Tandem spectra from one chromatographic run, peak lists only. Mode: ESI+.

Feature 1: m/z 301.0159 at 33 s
186.0911 | 100
221.0600 | 49
185.0828 | 48
108.0699 | 28
204.0335 | 14
187.0934 | 13
219.0451 | 12
222.0636 | 10
223.0574 | 10
107.0624 | 9
169.0640 | 6
206.0308 | 5
159.0794 | 4
170.0698 | 4
205.0338 | 4
184.0760 | 3
158.0771 | 3
160.0881 | 3
131.0914 | 3
146.0730 | 3
168.0584 | 3
130.0673 | 3
185.1100 | 2
109.0724 | 2
182.0397 | 2
224.0532 | 2
220.0461 | 2
156.9597 | 2

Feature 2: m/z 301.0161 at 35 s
186.0905 | 100
221.0592 | 52
185.0833 | 47
108.0694 | 24
223.0564 | 23
204.0340 | 18
169.0650 | 15
187.0948 | 13
170.0709 | 8
107.0618 | 8
159.0805 | 8
219.0443 | 7
206.0296 | 6
222.0633 | 6
184.0733 | 5
109.0741 | 3
205.0336 | 3
168.0591 | 3
160.0872 | 3
216.9780 | 3
180.0354 | 2
188.0960 | 2
132.0641 | 2
158.0751 | 2
130.0682 | 2
220.7895 | 2
146.0703 | 2
220.0540 | 2

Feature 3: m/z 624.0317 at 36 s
622.0287 | 100
540.0057 | 13
558.0145 | 5
477.9886 | 4
624.0311 | 4
475.9940 | 3
393.9706 | 3
455.9868 | 2
415.9704 | 2
413.9772 | 2
541.0084 | 2
331.9537 | 1
351.9592 | 1
289.9422 | 1
291.9382 | 1
287.9492 | 1

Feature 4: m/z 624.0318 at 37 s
622.0287 | 100
540.0046 | 15
477.9874 | 6
558.0156 | 4
393.9707 | 4
624.0339 | 4
475.9919 | 3
455.9878 | 3
415.9724 | 3
413.9764 | 3
331.9542 | 2
541.0090 | 2
351.9590 | 2
457.9817 | 1
291.9391 | 1
478.9905 | 1
287.9483 | 1
290.9289 | 1
289.9429 | 1
267.9462 | 1
411.9787 | 1
247.9333 | 1
353.9547 | 1

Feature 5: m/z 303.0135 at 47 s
186.0903 | 100
185.0828 | 80
221.0587 | 53
108.0698 | 28
223.0563 | 23
187.0925 | 19
107.0613 | 16
169.0639 | 14
219.0447 | 14
204.0313 | 10
206.0274 | 9
170.0710 | 9
159.0830 | 8
222.0630 | 7
184.0734 | 7
157.0780 | 6
109.0705 | 5
158.0809 | 5
205.0334 | 4
187.9699 | 4
143.0582 | 4
239.0116 | 4
105.0477 | 3
173.8707 | 3
221.1412 | 3
133.0628 | 3
191.9707 | 3
224.0625 | 3

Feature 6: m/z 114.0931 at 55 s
114.0930 | 100
96.0833 | 20
112.0783 | 8
97.0820 | 8
94.0650 | 5

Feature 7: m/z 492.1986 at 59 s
190.0554 | 100
172.0452 | 99
285.1286 | 84
379.1158 | 66
283.1312 | 56
303.1382 | 51
284.0416 | 49
208.0661 | 43
266.0317 | 42
302.0533 | 40
397.1241 | 39
265.1240 | 32
301.1445 | 17
380.1142 | 13
152.0384 | 12
286.1306 | 11
173.0481 | 11
170.0507 | 11
136.0719 | 10
226.0745 | 9
304.1383 | 9
191.0581 | 8
267.0339 | 7
284.1313 | 6
285.0461 | 6
303.0540 | 6
188.0613 | 5
266.1322 | 4

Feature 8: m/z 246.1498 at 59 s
151.0761 | 100
136.0741 | 92
170.0496 | 65
160.0802 | 43
188.0600 | 38
152.0401 | 33
133.0664 | 31
142.0713 | 31
171.0493 | 18
206.0706 | 18
152.0830 | 10
199.1125 | 9
153.0428 | 9
114.0898 | 9
172.0590 | 9
96.0844 | 8
150.0218 | 6
174.0429 | 6
190.1215 | 6
168.0383 | 5
203.9870 | 5
190.1434 | 5
153.0760 | 5
170.9201 | 5
188.0251 | 5
95.0169 | 4
81.9607 | 4
126.8900 | 4

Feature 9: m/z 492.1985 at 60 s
172.0455 | 100
190.0564 | 84
379.1148 | 65
285.1292 | 63
303.1387 | 48
283.1334 | 40
302.0524 | 39
284.0414 | 35
208.0663 | 34
397.1275 | 29
266.0320 | 29
265.1220 | 22
301.1422 | 14
188.0609 | 14
173.0485 | 13
191.0592 | 12
380.1175 | 11
170.0500 | 10
304.1423 | 9
152.0414 | 9
398.1276 | 8
286.1307 | 8
284.1337 | 8
266.1246 | 8
136.0722 | 6
287.1359 | 6
171.0565 | 5
283.9951 | 4

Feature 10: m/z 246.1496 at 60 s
136.0739 | 100
151.0762 | 79
152.0401 | 70
170.0486 | 54
142.0718 | 53
160.0819 | 45
188.0602 | 35
133.0658 | 19
199.1149 | 15
171.0524 | 11
114.0919 | 10
161.0826 | 9
152.0739 | 8
96.0822 | 7
190.1106 | 7
153.0418 | 6
221.9978 | 6
192.0532 | 6
206.0718 | 6
167.0031 | 6
195.8987 | 5
144.0771 | 5
122.9312 | 5
134.0645 | 4
119.0134 | 4
150.0259 | 4
164.9237 | 4
166.0284 | 4

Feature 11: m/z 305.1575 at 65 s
151.0762 | 100
199.1146 | 53
305.1578 | 45
160.0821 | 32
142.0717 | 29
152.0395 | 26
170.0510 | 24
133.0654 | 22
188.0596 | 12
153.0734 | 11
171.0545 | 9
283.1325 | 9
190.1113 | 8
152.0802 | 8
114.0925 | 8
96.0831 | 7
206.0678 | 6
172.0468 | 5
265.1252 | 5
207.0760 | 5
156.0270 | 5
187.0262 | 5
115.0940 | 5
193.1210 | 4
269.1416 | 4
271.1420 | 4
153.0423 | 4
151.1775 | 3

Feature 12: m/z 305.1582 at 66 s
151.0765 | 100
199.1143 | 48
305.1579 | 46
142.0714 | 41
160.0818 | 35
170.0496 | 25
152.0388 | 24
188.0605 | 17
133.0661 | 16
190.1089 | 15
153.0727 | 9
283.1382 | 8
171.0533 | 8
114.0935 | 6
190.0559 | 6
144.0687 | 6
266.1268 | 6
193.1158 | 5
152.0804 | 5
96.0833 | 5
189.0624 | 5
174.0469 | 5
284.1438 | 4
302.1458 | 4
269.1458 | 4
265.1239 | 4
172.0457 | 4
50.9307 | 4

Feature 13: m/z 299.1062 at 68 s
151.0759 | 100
142.0724 | 38
160.0809 | 31
187.0271 | 25
186.0199 | 23
114.0935 | 21
170.0488 | 19
168.0028 | 19
195.9999 | 18
213.0079 | 18
133.0651 | 16
216.0120 | 15
215.9138 | 15
188.0600 | 15
169.0216 | 12
188.0235 | 12
207.9991 | 12
170.0289 | 12
162.8246 | 12
281.0970 | 12
199.1087 | 11
256.2638 | 11
184.0668 | 11
159.0972 | 11
257.2581 | 11
124.9940 | 11
151.0382 | 11
182.9991 | 11

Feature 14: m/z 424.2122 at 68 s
198.0447 | 100
216.0556 | 86
311.1282 | 30
234.0665 | 22
199.0482 | 10
170.0505 | 9
152.0388 | 8
217.0592 | 4
188.0623 | 4
329.1367 | 4
312.1333 | 3
283.1314 | 3
235.0692 | 2
218.0606 | 2
206.0697 | 2
202.0353 | 1
216.0017 | 1
265.1232 | 1
200.0474 | 1
197.9911 | 1

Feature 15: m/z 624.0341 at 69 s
622.0291 | 100
540.0047 | 15
477.9897 | 7
558.0167 | 4
393.9707 | 4
475.9926 | 4
624.0317 | 4
455.9871 | 3
541.0076 | 3
413.9757 | 3
415.9713 | 2
331.9542 | 2
351.9597 | 2
289.9431 | 2
395.9704 | 2
290.9274 | 1
329.9557 | 1
269.9382 | 1
457.9823 | 1
125.9926 | 1
274.9328 | 1
373.9650 | 1
542.0125 | 1
283.0976 | 1

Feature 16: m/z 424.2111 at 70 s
198.0449 | 100
216.0552 | 79
234.0660 | 22
311.1279 | 19
170.0494 | 7
199.0475 | 7
152.0397 | 7
217.0592 | 7
329.1388 | 6
188.0609 | 4
312.1308 | 3
218.0592 | 2
200.0466 | 2
331.1448 | 2
206.0676 | 2
153.0491 | 2
283.1293 | 2
301.1443 | 2
291.0956 | 2
235.0682 | 1
265.1255 | 1
219.0534 | 1
311.1966 | 1
310.1124 | 1
171.0547 | 1

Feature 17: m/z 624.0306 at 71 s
622.0295 | 100
540.0057 | 16
477.9897 | 7
558.0156 | 5
455.9880 | 4
475.9916 | 4
624.0324 | 3
393.9714 | 3
415.9725 | 3
413.9762 | 3
331.9547 | 2
541.0076 | 2
289.9429 | 2
351.9596 | 2
353.9578 | 1
290.9271 | 1
457.9840 | 1
559.0194 | 1
373.9579 | 1
274.9344 | 1
269.9395 | 1
371.9668 | 1

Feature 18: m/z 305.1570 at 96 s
305.1568 | 100
172.0424 | 11
243.0574 | 8
113.8743 | 6
120.9075 | 6
163.0300 | 6
199.1169 | 6
240.0016 | 6
129.0442 | 6
173.1363 | 6
127.8688 | 6
166.1333 | 6
170.9228 | 6
123.0811 | 6
210.9823 | 6
190.8728 | 5
97.0211 | 5
102.9436 | 5
190.0613 | 5
170.8708 | 5
172.8644 | 5
114.9523 | 5
125.8666 | 5
132.9207 | 5
170.0492 | 5
208.0678 | 5
209.0380 | 5
114.0992 | 5

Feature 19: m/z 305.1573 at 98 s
305.1582 | 100
201.1669 | 13
215.0761 | 10
121.0496 | 10
217.8633 | 10
195.1066 | 9
199.0944 | 9
107.0887 | 9
131.0845 | 9
261.1778 | 8
168.9560 | 8
174.8668 | 8
240.9392 | 8
170.0509 | 8
161.0033 | 8
166.9440 | 8
264.9505 | 8
147.1160 | 8
188.0578 | 8
155.1082 | 7
190.0448 | 7
192.1028 | 7
288.8427 | 7
261.9075 | 7
144.9637 | 7
172.0456 | 7
289.0996 | 7
185.0983 | 7

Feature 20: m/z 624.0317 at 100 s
622.0289 | 100
540.0043 | 15
477.9885 | 7
558.0163 | 5
393.9716 | 4
624.0313 | 4
455.9869 | 4
475.9928 | 3
415.9723 | 3
413.9749 | 3
331.9523 | 2
541.0042 | 2
125.9920 | 1
457.9830 | 1
351.9614 | 1
329.9569 | 1
290.9269 | 1
311.9473 | 1
333.9477 | 1

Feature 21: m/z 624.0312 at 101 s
622.0291 | 100
540.0050 | 15
477.9884 | 7
558.0144 | 5
393.9713 | 4
413.9753 | 4
455.9862 | 4
475.9925 | 3
624.0324 | 3
415.9726 | 3
331.9549 | 2
541.0071 | 2
351.9600 | 1
289.9441 | 1
329.9554 | 1
478.9854 | 1
287.9473 | 1
290.9294 | 1
457.9825 | 1

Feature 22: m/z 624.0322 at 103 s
622.0289 | 100
540.0052 | 14
477.9875 | 7
558.0151 | 5
475.9933 | 4
624.0311 | 4
393.9696 | 3
455.9861 | 3
413.9760 | 3
331.9549 | 3
541.0079 | 2
415.9727 | 2
351.9600 | 2
289.9428 | 2
287.9455 | 1
457.9831 | 1
349.9641 | 1
395.9665 | 1
274.9319 | 1
329.9584 | 1
352.9445 | 1
478.9889 | 1

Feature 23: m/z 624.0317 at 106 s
622.0294 | 100
540.0051 | 13
477.9893 | 7
558.0154 | 6
393.9716 | 4
475.9939 | 3
413.9756 | 3
624.0333 | 3
455.9867 | 3
331.9535 | 3
415.9728 | 3
541.0085 | 2
289.9452 | 2
351.9613 | 1
269.9388 | 1
311.9482 | 1
125.9911 | 1

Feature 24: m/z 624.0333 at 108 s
622.0291 | 100
540.0056 | 14
477.9885 | 6
558.0159 | 4
475.9940 | 4
393.9714 | 4
455.9877 | 3
624.0318 | 3
413.9767 | 3
415.9711 | 3
541.0068 | 2
331.9536 | 2
351.9614 | 2
373.9642 | 1
289.9427 | 1
353.9546 | 1
457.9814 | 1
269.9379 | 1
333.9503 | 1
478.9894 | 1

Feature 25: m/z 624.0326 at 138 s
622.0282 | 100
540.0059 | 13
477.9896 | 6
393.9699 | 5
558.0156 | 5
475.9932 | 5
455.9868 | 3
624.0327 | 3
413.9784 | 3
331.9535 | 2
415.9713 | 2
541.0067 | 2
351.9606 | 2
457.9835 | 1
269.9371 | 1
289.9444 | 1
287.9478 | 1

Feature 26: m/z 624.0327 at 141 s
622.0285 | 100
540.0047 | 13
477.9886 | 7
393.9710 | 5
558.0159 | 4
475.9925 | 4
624.0322 | 3
455.9869 | 3
413.9758 | 3
331.9524 | 3
415.9715 | 2
351.9605 | 2
541.0063 | 2
289.9416 | 2
353.9561 | 1
559.0154 | 1
329.9564 | 1
290.9330 | 1

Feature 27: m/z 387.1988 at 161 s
255.1210 | 100
183.0622 | 27
387.1992 | 25
181.0839 | 14
179.1005 | 14
223.0914 | 13
229.0830 | 12
214.9739 | 11
113.0992 | 10
179.0686 | 10
195.1021 | 10
290.9309 | 10
105.0728 | 10
109.9838 | 10
209.0064 | 10
155.1132 | 10
340.8995 | 9
123.0423 | 9
146.9738 | 9
293.1253 | 9
109.0684 | 9
185.0414 | 9
226.1560 | 9
183.9830 | 9
221.1188 | 9
238.1027 | 9
163.0781 | 9
198.0457 | 9

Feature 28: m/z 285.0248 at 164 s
108.0469 | 100
156.0137 | 82
92.0515 | 17
130.0190 | 16
109.0497 | 6
157.0165 | 6
158.0096 | 4
132.0148 | 3
184.0753 | 2
93.0551 | 2
285.0217 | 2
219.0447 | 2
191.9646 | 1

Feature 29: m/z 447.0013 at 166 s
156.0129 | 100
358.9887 | 51
340.9839 | 49
285.0266 | 44
322.9698 | 38
324.9727 | 26
287.1325 | 24
283.1683 | 23
185.1136 | 20
376.9988 | 19
342.9777 | 17
286.0220 | 16
141.0257 | 16
223.0505 | 14
313.1736 | 14
219.0660 | 14
114.0913 | 14
288.0339 | 13
315.0761 | 13
402.9946 | 13
219.0307 | 13
106.0529 | 13
181.0844 | 13
378.9947 | 13
108.0499 | 12
150.9484 | 12
164.0144 | 12
195.9719 | 12

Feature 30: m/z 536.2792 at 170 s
120.0801 | 100
446.2584 | 83
251.1220 | 74
248.1584 | 61
279.1198 | 57
144.0765 | 54
133.0870 | 51
181.0970 | 45
253.1438 | 43
221.1414 | 43
206.1012 | 43
391.2046 | 37
392.1960 | 37
230.1484 | 35
147.1164 | 34
188.0999 | 34
130.0669 | 32
177.1153 | 32
245.1283 | 32
207.1026 | 30
193.0859 | 30
132.0786 | 29
221.1100 | 28
104.0535 | 27
359.1848 | 27
337.2027 | 27
173.1258 | 26
281.1215 | 26

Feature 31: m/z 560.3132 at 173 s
560.3076 | 100
133.0864 | 71
227.0605 | 40
102.0715 | 37
177.1119 | 32
124.0785 | 32
155.0980 | 32
261.1558 | 28
371.1650 | 27
287.1486 | 26
185.1145 | 24
263.0830 | 23
283.6870 | 20
159.1001 | 20
324.1561 | 20
275.9727 | 20
281.0782 | 18
339.2244 | 18
370.0976 | 18
233.1202 | 18
321.1312 | 18
138.0711 | 17
226.0096 | 17
275.0126 | 17
226.1142 | 17
511.2356 | 17
202.9980 | 16
267.1544 | 16

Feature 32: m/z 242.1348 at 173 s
168.0611 | 100
170.0579 | 35
116.0652 | 25
151.0338 | 21
115.0574 | 21
169.0638 | 19
153.0355 | 9
133.0908 | 6
132.0829 | 6
117.0634 | 4
171.0604 | 2
152.0395 | 2
143.0624 | 2
186.0698 | 2
149.0167 | 2
154.0392 | 1
118.0667 | 1
155.0350 | 1
112.9977 | 1
127.0328 | 1
119.0432 | 1
125.0172 | 1
130.0659 | 1
129.0316 | 1

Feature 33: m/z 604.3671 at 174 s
133.0888 | 100
177.1174 | 37
102.0696 | 29
124.0825 | 28
221.1366 | 21
146.0976 | 20
601.8346 | 19
601.3458 | 16
178.1266 | 16
134.0907 | 14
261.1656 | 13
343.1841 | 13
227.0660 | 12
390.1844 | 12
145.0782 | 11
155.0969 | 11
176.1042 | 11
239.1653 | 11
601.3063 | 10
137.0575 | 10
166.0953 | 10
387.2015 | 10
131.0825 | 10
142.0973 | 10
192.0999 | 9
291.1824 | 9
381.1978 | 9
291.0942 | 9

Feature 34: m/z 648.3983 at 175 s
133.0903 | 100
177.1174 | 50
102.0696 | 41
166.0969 | 35
155.1041 | 23
131.0754 | 21
199.1300 | 20
134.0907 | 19
221.1431 | 19
124.0836 | 18
159.1045 | 18
111.0748 | 15
144.0832 | 15
646.3657 | 14
146.0968 | 14
281.1337 | 13
217.1171 | 12
179.1068 | 12
329.1960 | 11
302.0985 | 11
265.1671 | 11
645.8617 | 11
164.1100 | 10
175.0977 | 10
619.1648 | 10
632.3419 | 10
235.0974 | 9
173.1057 | 9

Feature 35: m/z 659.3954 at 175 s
133.0889 | 100
177.1165 | 97
144.0788 | 64
166.0949 | 44
124.0851 | 36
221.1443 | 32
155.0974 | 24
146.0961 | 21
175.0992 | 19
193.0840 | 18
99.0522 | 15
102.0722 | 15
359.0297 | 14
265.1746 | 14
123.0829 | 13
307.1360 | 13
71.9798 | 13
238.0093 | 13
243.0513 | 13
463.2654 | 13
569.3201 | 13
483.0463 | 13
139.0097 | 12
188.1036 | 12
248.1086 | 12
232.1243 | 12
532.1252 | 12
353.2202 | 12

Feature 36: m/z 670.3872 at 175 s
670.3885 | 100
133.0895 | 57
177.1173 | 32
124.0831 | 18
102.0723 | 14
667.8782 | 11
155.1009 | 9
667.3750 | 8
115.0772 | 8
144.0822 | 8
166.0965 | 7
221.1390 | 7
175.1013 | 6
188.1086 | 6
325.1763 | 6
146.0969 | 5
178.1226 | 5
199.1296 | 5
623.0289 | 5
657.3732 | 5
210.1205 | 5
525.2966 | 5
369.1929 | 4
156.0684 | 4
134.0920 | 4
159.1303 | 4
147.1015 | 4
668.3821 | 4

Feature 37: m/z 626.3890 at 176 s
623.0453 | 100
624.0423 | 32
622.0292 | 16
541.0195 | 14
102.0704 | 12
540.0186 | 11
177.1154 | 8
478.0054 | 8
404.2346 | 8
542.0178 | 7
309.1761 | 7
133.0871 | 6
134.0947 | 6
228.9139 | 6
478.9965 | 6
623.1666 | 6
559.0303 | 6
395.9774 | 5
255.1254 | 5
341.1541 | 5
351.9629 | 5
457.0109 | 5
325.1664 | 5
337.1671 | 5
387.2132 | 4
455.9792 | 4
456.9335 | 4
560.0334 | 4

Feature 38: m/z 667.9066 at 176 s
133.0897 | 100
177.1166 | 91
124.0841 | 39
166.0923 | 36
199.1320 | 34
321.1149 | 24
168.1111 | 23
155.1033 | 22
369.1942 | 22
102.0723 | 22
221.1446 | 19
159.1048 | 18
134.0914 | 18
209.0864 | 17
569.3298 | 17
263.1624 | 15
419.1859 | 15
295.0128 | 15
463.3509 | 14
377.9315 | 14
356.0828 | 14
540.5729 | 14
602.0322 | 13
327.2312 | 13
410.4854 | 13
131.0737 | 13
139.0129 | 13
181.1022 | 13

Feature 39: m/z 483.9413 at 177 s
133.0896 | 100
102.0695 | 54
144.0794 | 48
124.0855 | 38
177.1171 | 37
437.2363 | 36
481.2625 | 27
482.2536 | 26
139.0097 | 23
171.0372 | 22
189.0488 | 22
238.1481 | 22
243.0754 | 18
123.0449 | 18
237.1161 | 17
233.0698 | 17
393.2112 | 17
305.1613 | 17
123.9196 | 16
221.1360 | 16
240.1124 | 16
160.0482 | 16
221.0724 | 16
467.2471 | 16
419.2283 | 16
117.0903 | 15
253.1435 | 15
167.0983 | 15

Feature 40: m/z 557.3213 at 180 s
133.0878 | 100
177.1132 | 59
102.0686 | 35
555.6348 | 32
144.0776 | 24
124.0812 | 21
221.1387 | 16
155.1031 | 16
166.0924 | 15
178.1156 | 13
555.3041 | 12
437.2356 | 10
146.0957 | 10
305.1553 | 9
138.0342 | 9
526.2954 | 9
188.1066 | 9
525.2912 | 8
196.0868 | 8
481.2670 | 8
199.1278 | 8
139.0332 | 8
182.0569 | 8
175.0972 | 7
253.1413 | 7
232.1365 | 7
168.1110 | 7
157.0831 | 7

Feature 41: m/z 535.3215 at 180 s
133.0883 | 100
144.0794 | 52
177.1162 | 49
102.0693 | 39
124.0808 | 32
111.0729 | 26
196.0885 | 26
307.1129 | 24
184.0762 | 24
185.0177 | 23
287.1419 | 20
237.1077 | 19
174.0832 | 19
396.1833 | 18
155.1038 | 17
146.0968 | 17
215.1380 | 17
117.0937 | 16
249.0353 | 16
139.0519 | 16
173.0479 | 16
423.6630 | 16
332.1780 | 16
363.1599 | 16
380.1932 | 16
253.0636 | 15
139.0355 | 15
163.0838 | 15

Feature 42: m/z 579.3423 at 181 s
133.0858 | 100
177.1136 | 67
124.0813 | 38
102.0681 | 36
146.0937 | 35
144.0739 | 21
117.0941 | 18
237.1114 | 15
188.0989 | 13
166.0930 | 12
152.0578 | 12
155.0972 | 11
221.1395 | 11
199.0949 | 11
123.0832 | 10
205.0352 | 10
131.0732 | 9
349.1785 | 9
243.1239 | 9
133.0629 | 8
178.1131 | 8
265.1606 | 8
135.0874 | 8
283.1563 | 8
319.1072 | 8
174.0818 | 8
313.1580 | 8
393.2034 | 8

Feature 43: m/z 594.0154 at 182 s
133.0860 | 100
177.1107 | 61
124.0803 | 42
146.0951 | 28
102.0680 | 24
221.1384 | 14
210.1141 | 13
319.1127 | 11
332.1784 | 10
309.1543 | 10
437.2326 | 10
309.1806 | 9
323.1757 | 9
350.1938 | 9
144.0773 | 9
277.1013 | 9
189.0427 | 9
349.2014 | 8
303.1081 | 8
325.1584 | 8
193.0854 | 8
131.0733 | 8
253.0898 | 8
131.0604 | 8
329.1602 | 8
307.1592 | 7
113.0624 | 7
168.1098 | 7

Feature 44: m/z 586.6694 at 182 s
177.1120 | 100
133.0854 | 89
124.0813 | 55
102.0677 | 52
144.0780 | 50
319.1112 | 37
584.9838 | 34
133.0637 | 26
437.2339 | 25
221.1376 | 24
213.0407 | 24
337.0983 | 23
155.0957 | 22
165.0877 | 22
141.8847 | 21
297.1637 | 20
584.6505 | 20
168.1070 | 19
567.3127 | 18
193.1085 | 18
233.0895 | 18
136.0247 | 18
441.7404 | 18
337.2224 | 18
457.4187 | 18
291.1150 | 17
316.1036 | 17
463.2345 | 17

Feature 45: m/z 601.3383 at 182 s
124.0808 | 100
177.1119 | 70
144.0789 | 70
601.3296 | 52
166.0889 | 41
133.0863 | 41
146.0947 | 33
319.1111 | 27
102.0710 | 26
178.1174 | 25
188.1090 | 24
131.0677 | 23
327.1688 | 23
297.1673 | 22
393.2046 | 19
142.0410 | 18
184.0739 | 17
501.1472 | 17
210.1119 | 17
200.0366 | 17
505.5981 | 17
218.0995 | 16
305.1532 | 16
111.0739 | 16
232.1257 | 16
410.8897 | 15
155.1001 | 15
291.0070 | 15

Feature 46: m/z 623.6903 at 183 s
622.0120 | 100
539.9886 | 12
477.9754 | 6
557.9995 | 4
475.9798 | 4
393.9598 | 4
455.9720 | 3
540.9938 | 3
415.9612 | 3
413.9678 | 2
331.9450 | 2
289.9347 | 2
351.9489 | 2
133.0836 | 1
291.9301 | 1
269.9312 | 1
373.9518 | 1

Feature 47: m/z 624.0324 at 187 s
622.0288 | 100
540.0059 | 15
558.0156 | 6
477.9891 | 6
475.9948 | 4
393.9697 | 4
455.9881 | 4
413.9758 | 4
624.0338 | 3
331.9530 | 2
415.9725 | 2
541.0068 | 2
351.9581 | 2
457.9805 | 2
289.9432 | 1
333.9501 | 1
290.9257 | 1
311.9471 | 1
269.9384 | 1
373.9655 | 1
287.9472 | 1

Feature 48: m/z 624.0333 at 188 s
622.0291 | 100
540.0043 | 14
477.9877 | 5
475.9927 | 5
558.0167 | 5
393.9699 | 4
624.0322 | 3
331.9561 | 3
455.9874 | 3
415.9716 | 3
541.0090 | 2
413.9786 | 2
351.9608 | 2
289.9428 | 2
329.9603 | 1
290.9277 | 1
353.9566 | 1
395.9673 | 1
352.9474 | 1
269.9385 | 1

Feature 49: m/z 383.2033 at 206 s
225.0458 | 100
207.0321 | 72
133.0672 | 58
243.0568 | 41
189.0223 | 36
190.0268 | 32
123.0472 | 22
208.0363 | 22
226.0479 | 18
105.0694 | 17
195.0949 | 17
191.0214 | 15
197.1106 | 15
376.1173 | 14
145.0378 | 14
179.0658 | 13
381.2311 | 13
140.0776 | 13
197.0781 | 13
256.1233 | 12
223.0919 | 12
129.9421 | 12
162.0035 | 12
158.9716 | 12
211.0299 | 12
147.0822 | 11
359.1300 | 11
82.0416 | 11

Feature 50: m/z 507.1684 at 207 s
207.0334 | 100
133.0657 | 80
225.0441 | 65
189.0232 | 64
282.0703 | 41
243.0543 | 41
375.1086 | 28
357.1006 | 26
283.0706 | 21
339.0886 | 12
105.0707 | 10
300.0783 | 10
314.0608 | 10
376.1132 | 10
208.0357 | 9
190.0274 | 9
226.0486 | 8
372.0700 | 7
284.0812 | 7
301.0812 | 7
134.0671 | 7
358.1027 | 7
311.0663 | 7
210.1406 | 6
328.0764 | 6
294.0843 | 5
244.0621 | 5
298.0620 | 5

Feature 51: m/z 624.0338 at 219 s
622.0289 | 100
540.0057 | 16
477.9881 | 6
558.0159 | 5
475.9924 | 4
393.9717 | 4
455.9896 | 3
624.0306 | 3
415.9730 | 3
351.9599 | 2
331.9530 | 2
413.9783 | 2
541.0096 | 2
289.9454 | 2
373.9662 | 1
269.9365 | 1
353.9567 | 1
457.9856 | 1
245.9374 | 1
287.9472 | 1

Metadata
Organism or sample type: Homo sapiens
Instrument: maXis
Run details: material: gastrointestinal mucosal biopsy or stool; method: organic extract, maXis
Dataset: Human dataset
Accession: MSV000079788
